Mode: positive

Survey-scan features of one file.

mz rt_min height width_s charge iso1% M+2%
286.940 11.11 2.0e0 3 - - -
522.358 11.12 3.6e1 3 - - -
100.016 11.12 7.1e0 3 - - -
241.891 11.13 1.7e1 6 - - -
115.969 11.14 2.1e1 8 - - -
635.205 11.14 1.7e1 8 - - -
112.517 11.14 1.6e1 3 - - -
137.961 11.14 4.3e0 4 - - -
337.158 11.14 4.1e0 5 - - -
223.985 11.15 5.1e0 5 - - -
130.006 11.16 7.1e0 4 - - -
619.249 11.16 7.1e0 7 - - -
174.960 11.16 3.0e0 5 - - -
113.014 11.17 1.1e1 5 - - -
160.967 11.17 4.1e0 3 - - -
271.092 11.17 2.0e0 4 - - -
110.022 11.20 3.6e1 9 - - -
184.987 11.20 2.1e1 3 - - -
580.305 11.20 1.7e1 7 - - -
111.984 11.20 1.4e1 4 - - -
110.526 11.20 8.1e0 4 - - -
139.021 11.20 5.0e0 6 - - -
102.514 11.20 2.0e0 5 - - -
115.964 11.20 1.6e1 5 - - -
112.521 11.21 1.6e1 4 - - -
154.999 11.21 1.3e1 5 - - -
165.990 11.21 7.5e0 4 - - -
101.012 11.21 5.1e0 4 - - -
337.281 11.22 1.3e1 4 - - -
159.972 11.22 1.0e1 6 - - -
601.286 11.22 4.1e0 7 - - -
128.957 11.23 3.1e1 11 - - -
241.895 11.23 1.9e1 6 - - -
337.274 11.24 1.7e1 3 - - -
101.512 11.24 4.1e0 5 - - -
243.896 11.25 9.1e0 6 - - -
633.197 11.26 1.1e1 3 - - -
557.196 11.26 4.1e0 5 - - -
1598.772 11.26 2.0e0 4 - - -
258.888 11.26 8.1e0 3 - - -
170.104 11.26 3.0e0 4 - - -
488.239 11.28 1.7e1 4 - - -
101.072 11.28 1.3e1 2 - - -
489.269 11.29 1.3e1 3 - - -
498.315 11.29 6.1e0 7 - - -
102.095 11.29 5.1e0 7 - - -
527.252 11.30 2.0e1 4 - - -
229.051 11.30 9.1e0 6 - - -
138.980 11.30 7.1e0 4 - - -
114.019 11.30 5.5e0 3 - - -
236.938 11.30 4.1e0 6 - - -
184.988 11.31 2.6e1 3 - - -
563.175 11.31 8.1e0 4 - - -
102.510 11.31 3.0e0 5 - - -
128.952 11.31 2.5e1 5 - - -
115.969 11.31 1.9e1 3 - - -
259.208 11.31 1.8e1 4 - - -
293.200 11.31 3.0e0 4 - - -
156.994 11.32 9.1e0 5 - - -
104.116 11.32 2.4e0 5 - - -
469.121 11.33 8.2e0 6 - - -
185.993 11.33 7.0e0 5 - - -
490.274 11.33 5.1e0 6 - - -
184.991 11.34 2.0e1 4 - - -
113.019 11.34 1.6e1 20 - - -
596.301 11.34 1.1e1 2 - - -
114.970 11.34 7.1e0 4 - - -
282.100 11.34 4.1e0 4 - - -
530.263 11.34 4.1e0 3 - - -
100.510 11.35 3.2e1 28 - - -
460.290 11.35 9.9e0 4 - - -
100.016 11.36 1.1e1 3 - - -
112.520 11.37 1.7e1 12 - - -
113.512 11.37 3.0e0 5 - - -
101.512 11.37 3.9e0 3 - - -
637.212 11.39 1.5e1 4 - - -
336.261 11.39 1.4e1 5 - - -
354.275 11.39 8.1e0 10 - - -
338.274 11.39 5.1e0 4 - - -
115.967 11.40 2.6e1 3 - - -
534.222 11.41 4.1e0 3 - - -
171.995 11.42 6.1e0 4 - - -
470.256 11.43 1.1e1 5 - - -
619.264 11.43 1.0e1 7 - - -
137.965 11.43 8.1e0 2 - - -
229.052 11.43 5.1e0 6 - - -
413.222 11.43 3.6e0 4 - - -
140.997 11.44 2.0e1 18 - - -
115.964 11.44 1.4e1 5 - - -
639.207 11.44 5.1e0 6 - - -
167.992 11.44 3.0e0 4 - - -
720.227 11.44 2.0e0 4 - - -
533.354 11.45 6.1e0 8 - - -
125.969 11.45 5.1e0 3 - - -
111.522 11.46 2.9e1 12 - - -
497.306 11.46 9.1e0 5 - - -
401.283 11.46 6.1e0 2 - - -
180.005 11.46 3.0e0 5 - - -
537.318 11.47 2.1e1 9 - - -
635.210 11.47 1.8e1 5 - - -
